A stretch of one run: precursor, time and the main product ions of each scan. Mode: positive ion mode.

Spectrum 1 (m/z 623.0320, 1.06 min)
+ below 15%: [541.0082]
++ 15-50%: [393.9703	413.9751	415.9729	455.9886	475.9944	477.9885	558.0170]
+++ above 50% of base peak: [540.0064	623.0323]

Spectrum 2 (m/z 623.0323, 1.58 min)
+ below 15%: [331.9527	413.9767	415.9737]
++ 15-50%: [393.9710	455.9869	475.9937	477.9902	558.0159]
+++ above 50% of base peak: [540.0062	623.0317]

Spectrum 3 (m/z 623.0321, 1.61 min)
+ below 15%: [331.9537]
++ 15-50%: [393.9695	413.9761	415.9722	455.9854	475.9948	477.9897	558.0164]
+++ above 50% of base peak: [540.0063	623.0320]

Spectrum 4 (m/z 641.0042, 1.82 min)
+ below 15%: [144.0746	162.0820	304.9570	540.0076	562.0086	582.0270	601.9301	601.9708	604.0474]
+++ above 50% of base peak: [602.0226]

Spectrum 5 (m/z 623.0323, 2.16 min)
+ below 15%: [331.9521]
++ 15-50%: [393.9706	413.9760	415.9715	455.9863	475.9925	477.9890	558.0158]
+++ above 50% of base peak: [540.0058	623.0328]

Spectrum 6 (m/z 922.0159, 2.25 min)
+ below 15%: [136.0624	278.9414	301.0163	301.0719	306.0476	509.6993	539.5396	551.4795	790.0042]
+++ above 50% of base peak: [922.0152]

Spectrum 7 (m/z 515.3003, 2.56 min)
++ 15-50%: [156.1385	171.1126	199.1074	200.1386	201.1200	218.1512	229.1532]
+++ above 50% of base peak: [129.1027	199.1805	229.1159]

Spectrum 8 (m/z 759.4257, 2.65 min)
+ below 15%: [248.1230	335.1505	369.1730	387.1832	515.2457]
++ 15-50%: [199.1053	268.1288	286.1388	534.2626]
+++ above 50% of base peak: [533.2562]

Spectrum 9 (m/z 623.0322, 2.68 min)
+ below 15%: [415.9721	541.0075]
++ 15-50%: [393.9685	413.9772	455.9874	475.9930	477.9892	558.0156]
+++ above 50% of base peak: [540.0054	623.0318]

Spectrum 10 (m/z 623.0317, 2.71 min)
+ below 15%: [541.0094]
++ 15-50%: [393.9709	413.9762	415.9720	455.9881	475.9932	477.9902	558.0181]
+++ above 50% of base peak: [540.0067	623.0333]

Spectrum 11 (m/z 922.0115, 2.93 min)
+ below 15%: [130.1071	142.1233	240.1055	370.9743	400.1099	622.0283	638.3060	677.9716	869.8150]
+++ above 50% of base peak: [922.0094]

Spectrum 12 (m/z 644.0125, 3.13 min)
+ below 15%: [171.1162	215.1022	225.1627	312.1664	410.2396]
++ 15-50%: [143.1191	203.1023	311.1729	328.1894]
+++ above 50% of base peak: [215.1379]

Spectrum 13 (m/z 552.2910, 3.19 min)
++ 15-50%: [235.1093	263.1037	432.2452]
+++ above 50% of base peak: [120.0825	187.1060	204.1348	215.1024	262.1191	319.1563	529.2979]

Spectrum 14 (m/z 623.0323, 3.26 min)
+ below 15%: [541.0095]
++ 15-50%: [393.9691	413.9762	415.9723	455.9862	475.9917	477.9886	558.0145]
+++ above 50% of base peak: [540.0055	623.0317]

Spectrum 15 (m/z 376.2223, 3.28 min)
+ below 15%: [199.1067	206.1258	241.1673	257.1265	306.2503]
++ 15-50%: [120.0816	137.1099	138.1168	229.1523]
+++ above 50% of base peak: [263.1377]

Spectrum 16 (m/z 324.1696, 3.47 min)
+ below 15%: [120.0812	138.1076	153.0731]
++ 15-50%: [136.0775	137.1099	149.1070	193.0952	195.1143]
+++ above 50% of base peak: [148.0993	324.1697]

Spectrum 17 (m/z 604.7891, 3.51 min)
+ below 15%: [188.0718	189.0759	205.0935	283.1387	415.2311	496.1852	512.2075	513.2200]
++ 15-50%: [303.1544]
+++ above 50% of base peak: [302.1490]

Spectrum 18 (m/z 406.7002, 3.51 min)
++ 15-50%: [159.0943	185.0883	186.0881	266.1119	283.1331	302.1497	398.1719]
+++ above 50% of base peak: [188.0707	213.0873	284.1255]

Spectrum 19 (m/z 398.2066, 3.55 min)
+ below 15%: [107.0521	135.0930	151.9816	191.1348	204.1495	207.1511	355.2203]
++ 15-50%: [354.2173	398.2076]
+++ above 50% of base peak: [190.1337]

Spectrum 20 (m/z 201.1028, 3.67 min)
+ below 15%: [119.0596	136.0768	143.0588	156.1717	157.0718	158.0874	159.0929	185.1008]
+++ above 50% of base peak: [190.0720	201.1029]

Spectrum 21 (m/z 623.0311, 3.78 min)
+ below 15%: [331.9520	413.9763]
++ 15-50%: [393.9700	415.9722	455.9879	475.9929	477.9900	558.0186]
+++ above 50% of base peak: [540.0071	623.0331]

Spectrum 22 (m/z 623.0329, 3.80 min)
+ below 15%: [331.9529	413.9757	415.9727]
++ 15-50%: [393.9696	455.9863	475.9938	477.9890	558.0167]
+++ above 50% of base peak: [540.0058	623.0313]

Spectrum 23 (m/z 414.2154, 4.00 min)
++ 15-50%: [142.0486	280.2247	286.1346	311.2223	350.2660	351.2660	356.2090	384.1997	394.2589]
+++ above 50% of base peak: [412.2673]

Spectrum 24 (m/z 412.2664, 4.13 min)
+ below 15%: [291.2410	304.2598	348.2488	351.2704]
++ 15-50%: [142.0464	293.2099	311.2151	350.2652	394.2549]
+++ above 50% of base peak: [412.2652]

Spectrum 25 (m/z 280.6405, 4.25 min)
+ below 15%: [150.0082	193.0156	238.0762]
++ 15-50%: [98.9764	234.0205	270.0980	272.1483]
+++ above 50% of base peak: [174.0095	192.0174	210.0277]

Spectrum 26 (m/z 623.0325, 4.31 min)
+ below 15%: [415.9738	541.0077]
++ 15-50%: [393.9709	413.9777	455.9856	475.9944	477.9887	558.0161]
+++ above 50% of base peak: [540.0059	623.0328]

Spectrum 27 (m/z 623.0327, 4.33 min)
+ below 15%: [331.9541	415.9712]
++ 15-50%: [393.9705	413.9761	455.9873	475.9936	477.9874	558.0152]
+++ above 50% of base peak: [540.0052	623.0298]

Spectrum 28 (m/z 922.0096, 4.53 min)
+ below 15%: [352.2051	433.9236	531.2601	545.2690	558.3250	559.3393	671.2164	789.9853]
++ 15-50%: [530.2631]
+++ above 50% of base peak: [922.0178]

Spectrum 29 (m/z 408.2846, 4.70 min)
+ below 15%: [106.0522	164.1342	165.1427	275.2466	303.2006	321.2533	322.2431]
++ 15-50%: [304.2461	408.2823]
+++ above 50% of base peak: [303.2445]

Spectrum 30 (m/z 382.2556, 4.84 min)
+ below 15%: [251.1239	258.1386	321.2588	330.9442	356.2073]
++ 15-50%: [142.0444	281.2083	320.2504	364.2458]
+++ above 50% of base peak: [382.2534]

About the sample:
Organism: Bacillus subtilis
MS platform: maXis
Sample: strain: EA-CB0015; genotype: morphotype S
Project: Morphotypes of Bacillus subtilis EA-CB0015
